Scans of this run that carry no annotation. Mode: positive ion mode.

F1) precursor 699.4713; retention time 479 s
Mass = 699.4713
Relative = 100

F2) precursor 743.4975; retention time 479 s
Mass = 743.4980
Relative = 100

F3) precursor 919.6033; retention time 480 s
Mass = 919.6039
Relative = 100

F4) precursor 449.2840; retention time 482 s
Mass = 128.9529, 158.9642
Relative = 100, 51

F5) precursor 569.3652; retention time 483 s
Mass = 283.2661, 567.3932, 569.3650
Relative = 2, 100, 39

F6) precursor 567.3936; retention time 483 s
Mass = 283.2667, 287.1487, 567.3931
Relative = 1, 1, 100

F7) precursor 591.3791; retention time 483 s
Mass = 133.0895, 200.9568, 307.2641, 308.2718, 523.3718, 525.3352, 525.8394, 547.3515, 589.4271, 591.3759
Relative = 5, 9, 19, 6, 10, 27, 13, 5, 6, 100

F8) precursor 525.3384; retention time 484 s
Mass = 283.2669, 284.2704, 523.3663, 525.3378
Relative = 6, 1, 95, 100

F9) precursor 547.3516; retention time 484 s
Mass = 89.0596, 283.2658, 284.2692, 307.2673, 479.3417, 547.3517
Relative = 1, 4, 1, 1, 1, 100

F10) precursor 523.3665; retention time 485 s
Mass = 283.2672, 284.2707, 523.3670
Relative = 10, 2, 100

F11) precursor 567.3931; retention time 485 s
Mass = 90.9782, 128.9553, 158.9651, 226.9538, 503.3290, 503.8221, 567.3932
Relative = 6, 2, 7, 6, 12, 7, 100

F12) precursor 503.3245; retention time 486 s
Mass = 283.2663, 284.2695, 503.3239
Relative = 6, 1, 100

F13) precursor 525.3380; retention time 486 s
Mass = 128.9532, 216.9256, 283.2678, 284.2698, 522.5997, 522.8378, 523.2410, 523.3691, 525.3376
Relative = 1, 1, 4, 1, 1, 1, 1, 30, 100

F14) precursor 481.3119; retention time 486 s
Mass = 89.0611, 283.2666, 284.2704, 479.3393, 481.3109
Relative = 1, 9, 2, 14, 100

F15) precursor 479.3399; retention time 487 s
Mass = 89.0615, 90.9778, 216.9261, 283.2662, 284.2696, 285.2827, 479.3403
Relative = 10, 10, 7, 100, 17, 6, 90

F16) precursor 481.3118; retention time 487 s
Mass = 80.9488, 283.2676, 284.2704, 479.3423, 481.3111
Relative = 1, 4, 1, 3, 100

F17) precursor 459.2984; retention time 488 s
Mass = 89.0607, 283.2655, 284.2677, 457.3517, 459.2973
Relative = 1, 14, 5, 1, 100

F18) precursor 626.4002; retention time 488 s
Mass = 158.9630, 226.9536, 309.2847, 541.0037, 559.0278, 623.0383, 624.0417, 626.3989
Relative = 1, 1, 3, 1, 1, 11, 3, 100

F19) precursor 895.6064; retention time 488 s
Mass = 283.2665, 895.6063
Relative = 1, 100

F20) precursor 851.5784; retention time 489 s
Mass = 851.5786
Relative = 100

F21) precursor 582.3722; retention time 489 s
Mass = 309.2813, 310.2864, 582.3715
Relative = 2, 1, 100

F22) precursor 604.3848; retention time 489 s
Mass = 128.9530, 158.9647, 200.9542, 264.9297, 307.2689, 309.2820, 311.2989, 538.3533, 560.8580, 601.3685, 602.3606, 602.8734, 604.3857
Relative = 1, 1, 3, 1, 1, 3, 1, 1, 1, 1, 1, 1, 100

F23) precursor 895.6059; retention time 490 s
Mass = 158.9643, 200.9543, 216.9236, 226.9539, 307.2666, 352.9088, 763.5228, 764.5218, 808.5541, 852.2065, 852.5399, 852.8646, 862.5433, 863.0572, 892.5295, 892.5684, 893.5660, 895.6044
Relative = 1, 1, 2, 4, 1, 1, 2, 1, 2, 3, 2, 2, 1, 1, 1, 1, 2, 100

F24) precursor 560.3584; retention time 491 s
Mass = 309.2816, 310.2853, 560.3577
Relative = 3, 1, 100

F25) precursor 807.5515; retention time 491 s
Mass = 807.5514
Relative = 100

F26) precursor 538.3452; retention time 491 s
Mass = 309.2815, 310.2861, 538.3444
Relative = 4, 1, 100

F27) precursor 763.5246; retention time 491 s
Mass = 763.5244
Relative = 100

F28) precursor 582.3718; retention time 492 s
Mass = 123.1185, 309.2809, 311.2984, 516.3299, 516.8275, 517.3416, 580.3528, 580.8602, 582.3712
Relative = 3, 5, 11, 44, 29, 6, 7, 4, 100

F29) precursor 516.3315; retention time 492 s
Mass = 309.2812, 310.2845, 516.3309
Relative = 4, 1, 100

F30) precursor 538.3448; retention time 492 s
Mass = 200.9525, 309.2812, 538.3442
Relative = 1, 4, 100

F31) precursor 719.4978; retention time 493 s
Mass = 719.4976
Relative = 100

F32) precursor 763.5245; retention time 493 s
Mass = 226.9538, 760.5005, 763.5242
Relative = 1, 1, 100

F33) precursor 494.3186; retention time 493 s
Mass = 89.0628, 309.2816, 310.2850, 494.3174
Relative = 1, 5, 1, 100

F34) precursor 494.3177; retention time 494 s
Mass = 309.2814, 310.2860, 494.3171
Relative = 3, 1, 100

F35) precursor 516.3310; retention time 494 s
Mass = 128.9548, 309.2809, 310.2835, 450.2953, 514.3270, 514.8067, 516.3300
Relative = 1, 3, 2, 1, 1, 1, 100

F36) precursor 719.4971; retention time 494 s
Mass = 200.9525, 216.9246, 226.9521, 310.9306, 311.2987, 716.4637, 716.9664, 717.4683, 719.4977
Relative = 1, 1, 1, 1, 1, 2, 1, 1, 100

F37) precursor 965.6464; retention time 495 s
Mass = 226.9526, 309.2816, 310.2830, 963.6240, 965.6454
Relative = 1, 1, 1, 1, 100

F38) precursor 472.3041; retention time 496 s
Mass = 200.9536, 309.2737, 348.1701, 472.3041
Relative = 6, 3, 2, 100

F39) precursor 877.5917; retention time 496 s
Mass = 877.5922
Relative = 100

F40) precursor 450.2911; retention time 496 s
Mass = 309.2906, 450.2883
Relative = 21, 100

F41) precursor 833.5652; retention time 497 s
Mass = 833.5652
Relative = 100

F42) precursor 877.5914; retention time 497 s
Mass = 875.5533, 877.5919
Relative = 1, 100

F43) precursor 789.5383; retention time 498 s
Mass = 789.5388
Relative = 100

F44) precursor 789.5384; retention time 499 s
Mass = 789.5383
Relative = 100

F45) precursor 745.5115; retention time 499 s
Mass = 745.5117
Relative = 100

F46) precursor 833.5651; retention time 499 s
Mass = 200.9519, 226.9519, 812.8378, 813.1783, 813.5148, 813.8522, 831.5251, 832.0214, 833.5641
Relative = 1, 1, 2, 1, 1, 1, 3, 2, 100

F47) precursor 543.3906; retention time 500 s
Mass = 128.9530, 200.9524, 543.3932
Relative = 5, 34, 100

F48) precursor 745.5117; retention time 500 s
Mass = 745.5116
Relative = 100

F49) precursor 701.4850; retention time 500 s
Mass = 701.4849
Relative = 100

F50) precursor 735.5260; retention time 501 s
Mass = 133.0853, 158.9640, 200.9535, 226.9540, 307.2655, 308.2698, 309.2820, 310.2830, 732.4612, 732.4944, 732.9590, 733.4623, 735.5283
Relative = 1, 1, 1, 1, 2, 1, 8, 1, 2, 2, 1, 2, 100

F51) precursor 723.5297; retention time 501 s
Mass = 89.0600, 90.9774, 133.0843, 158.9637, 226.9507, 309.2804, 310.2833, 311.2851, 657.4572, 658.4601, 659.4717, 686.4250, 687.4396, 687.9404, 688.4188, 720.4819, 721.4638, 721.9592
Relative = 5, 6, 4, 5, 8, 100, 23, 4, 86, 27, 8, 8, 6, 4, 4, 7, 24, 23

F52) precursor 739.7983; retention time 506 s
Mass = 158.9621, 200.9524, 216.9266, 226.9521, 264.9204, 307.2670, 309.2778, 336.9336, 695.4360, 695.7672, 696.1046, 696.4330, 696.7692, 715.0932, 722.4348, 737.4666, 737.9816, 739.7985
Relative = 3, 10, 6, 4, 2, 3, 5, 2, 5, 11, 7, 4, 2, 2, 2, 5, 2, 100

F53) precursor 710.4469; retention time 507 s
Mass = 90.9773, 158.9620, 174.9534, 195.1235, 226.9515, 232.9102, 239.1542, 307.2657, 308.2722, 666.0847, 666.4224, 666.5257, 666.7509, 667.7527, 668.0839, 707.4578, 708.4586, 710.4471
Relative = 1, 2, 1, 1, 2, 1, 1, 6, 2, 5, 3, 1, 1, 1, 1, 3, 2, 100

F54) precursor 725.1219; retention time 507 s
Mass = 158.9620, 200.9514, 226.9519, 307.2649, 309.2708, 680.7643, 681.0981, 681.4310, 681.7636, 710.1211, 722.4550, 725.1235
Relative = 3, 7, 5, 5, 4, 6, 10, 8, 7, 3, 4, 100

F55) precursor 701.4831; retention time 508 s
Mass = 90.9780, 174.9567, 226.9522, 307.2612, 308.2657, 362.9264, 680.7609, 681.0939, 681.4298, 681.7693, 699.4399, 699.4930, 701.4806
Relative = 3, 3, 23, 8, 3, 4, 24, 25, 19, 6, 5, 5, 100

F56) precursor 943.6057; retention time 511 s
Mass = 90.9791, 121.1015, 133.0873, 158.9676, 200.9483, 216.9217, 226.9554, 294.9382, 307.2649, 308.2683, 336.9290, 877.5935, 925.9103, 939.5975, 940.2375, 940.5819, 941.5935, 943.6061
Relative = 1, 1, 1, 1, 2, 2, 3, 1, 7, 2, 1, 1, 1, 1, 1, 1, 1, 100

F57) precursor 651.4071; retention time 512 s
Mass = 174.9544, 200.9516, 311.2974, 559.3510, 607.7178, 648.4077, 649.4120, 651.4115
Relative = 4, 7, 6, 3, 3, 3, 100, 57

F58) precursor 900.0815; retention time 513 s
Mass = 89.0589, 158.9650, 200.9547, 216.9270, 226.9523, 263.2382, 307.2615, 308.2676, 352.8975, 362.9247, 436.8681, 488.8939, 881.5513, 896.5494, 897.2112, 897.5524, 898.0494, 900.0815
Relative = 1, 1, 1, 1, 2, 1, 5, 1, 1, 1, 1, 1, 1, 1, 1, 2, 1, 100

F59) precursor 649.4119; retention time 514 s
Mass = 158.9635, 200.9533, 226.9523, 311.2949, 615.4037, 629.3741, 645.4495, 645.9152, 646.4539, 647.4628, 649.4119
Relative = 1, 2, 1, 4, 1, 1, 1, 2, 7, 3, 100

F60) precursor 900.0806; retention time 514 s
Mass = 216.9250, 226.9514, 307.2620, 308.2649, 336.9308, 352.9088, 420.8941, 430.9186, 488.8788, 833.5513, 834.0458, 834.5495, 896.5509, 896.8938, 897.0341, 897.2263, 897.5374, 900.0801
Relative = 3, 9, 12, 5, 2, 5, 2, 2, 2, 2, 2, 2, 4, 4, 2, 2, 3, 100

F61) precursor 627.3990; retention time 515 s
Mass = 153.0010, 158.9641, 200.9523, 216.9204, 218.9194, 226.9515, 311.2947, 312.2996, 607.3758, 607.7188, 608.3943, 624.0316, 625.0341, 627.3979
Relative = 1, 1, 1, 2, 1, 2, 2, 1, 1, 1, 1, 4, 1, 100

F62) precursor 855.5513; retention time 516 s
Mass = 133.0823, 158.9597, 200.9510, 226.9494, 307.2652, 308.2658, 310.9268, 336.9211, 378.9155, 446.8954, 514.8920, 707.4529, 802.2367, 852.5225, 852.8619, 853.1980, 853.5504, 855.5513
Relative = 1, 1, 4, 5, 7, 2, 3, 2, 4, 1, 1, 1, 1, 6, 4, 2, 2, 100

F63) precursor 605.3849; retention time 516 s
Mass = 64.9781, 133.0849, 200.9509, 311.2914, 312.2968, 605.3854
Relative = 1, 1, 3, 2, 1, 100

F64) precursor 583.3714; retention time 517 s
Mass = 200.9533, 311.2943, 312.2979, 583.3712
Relative = 1, 2, 1, 100

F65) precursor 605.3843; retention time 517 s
Mass = 90.9777, 133.0849, 200.9522, 311.2921, 336.9253, 601.8796, 602.4028, 603.3618, 603.4297, 605.3852
Relative = 1, 1, 8, 3, 1, 1, 2, 1, 1, 100

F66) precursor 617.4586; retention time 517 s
Mass = 216.9209, 331.9514, 351.9629, 393.9692, 413.9745, 415.9698, 455.9833, 475.9910, 477.9884, 540.0035, 558.0169, 583.3719, 583.8734, 584.3741, 584.8768, 614.3855, 615.3859, 617.4579
Relative = 2, 2, 1, 3, 2, 2, 3, 3, 4, 12, 3, 35, 25, 8, 3, 2, 1, 100

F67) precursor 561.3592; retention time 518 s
Mass = 311.2944, 312.2958, 559.5167, 561.3591
Relative = 3, 1, 1, 100

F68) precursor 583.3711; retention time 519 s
Mass = 200.9559, 320.8652, 583.3719
Relative = 4, 3, 100

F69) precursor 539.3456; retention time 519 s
Mass = 200.9515, 311.2935, 312.2947, 539.3455
Relative = 2, 3, 1, 100

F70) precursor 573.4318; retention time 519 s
Mass = 539.3458, 539.8478, 540.3492, 540.8455, 570.8574, 571.3930, 573.4328
Relative = 100, 72, 25, 7, 3, 3, 73

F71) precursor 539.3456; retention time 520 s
Mass = 200.9503, 311.2926, 312.2961, 539.3452
Relative = 5, 3, 1, 100

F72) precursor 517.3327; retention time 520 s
Mass = 311.2926, 312.2964, 517.3318
Relative = 4, 1, 100

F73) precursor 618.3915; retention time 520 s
Mass = 128.9534, 226.9503, 331.9557, 337.3067, 349.9607, 351.9604, 353.9605, 371.9696, 393.9669, 413.9786, 415.9670, 455.9879, 475.9925, 477.9884, 517.3341, 540.0045, 558.0129, 618.3927
Relative = 1, 1, 1, 2, 1, 2, 1, 1, 3, 2, 2, 4, 4, 5, 1, 12, 4, 100

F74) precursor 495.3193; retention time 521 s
Mass = 90.9762, 158.9621, 184.8876, 185.8837, 226.9499, 311.2935, 312.2993, 495.3180
Relative = 1, 3, 1, 1, 1, 4, 1, 100

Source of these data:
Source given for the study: Marine Sediment
Mass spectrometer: impact
Extract: 50% methanol
Method: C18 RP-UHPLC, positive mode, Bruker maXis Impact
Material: marine reef sediment
Data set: SEED Sediment Samples Dec 2018
